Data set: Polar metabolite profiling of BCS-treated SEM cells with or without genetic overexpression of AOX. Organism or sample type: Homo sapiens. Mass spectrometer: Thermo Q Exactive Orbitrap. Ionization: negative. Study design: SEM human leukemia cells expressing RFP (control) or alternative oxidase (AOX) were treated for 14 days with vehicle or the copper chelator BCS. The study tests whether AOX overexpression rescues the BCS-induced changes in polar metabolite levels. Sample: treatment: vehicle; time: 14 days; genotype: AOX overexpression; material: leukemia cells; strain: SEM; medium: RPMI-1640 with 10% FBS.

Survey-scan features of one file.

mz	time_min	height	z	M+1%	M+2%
265.020	9.61	7.0e4	-	-	-
425.087	9.61	5.5e4	-	-	-
321.095	9.61	5.1e4	-	-	-
265.147	9.61	5.0e4	-	-	-
321.001	9.61	4.9e4	-	-	-
390.080	9.63	2.7e5	1	7	-
409.008	9.63	1.7e5	-	-	-
345.064	9.63	7.8e4	-	-	-
242.176	9.63	6.3e4	-	-	-
507.079	9.63	4.9e4	-	-	-
373.039	9.64	1.2e6	-	-	-
96.970	9.64	1.1e6	-	-	-
570.998	9.64	5.9e5	-	-	-
392.052	9.64	4.7e5	-	-	-
213.982	9.64	4.4e5	-	-	-
175.088	9.64	4.0e5	-	-	-
534.122	9.64	3.7e5	1	29	-
349.041	9.64	2.8e5	-	-	-
533.058	9.64	2.4e5	-	-	-
390.048	9.64	2.2e5	-	-	-
426.936	9.64	2.2e5	-	-	-
138.986	9.64	1.9e5	-	-	-
392.064	9.64	1.8e5	-	-	-
592.940	9.64	1.6e5	-	-	-
372.038	9.64	1.5e5	-	-	-
124.007	9.64	1.4e5	-	-	-
260.992	9.64	1.4e5	-	-	-
229.986	9.64	1.3e5	-	-	-
319.048	9.64	1.2e5	-	-	-
489.069	9.64	9.6e4	-	-	-
221.082	9.64	9.3e4	-	-	-
363.038	9.64	9.0e4	-	-	-
322.078	9.64	8.2e4	-	-	-
275.092	9.64	8.0e4	-	-	-
164.035	9.64	8.0e4	-	-	-
159.030	9.64	7.6e4	-	-	-
662.103	9.64	7.3e4	-	-	-
460.078	9.64	7.2e4	-	-	-
217.016	9.64	7.2e4	-	-	-
349.059	9.64	6.8e4	-	-	-
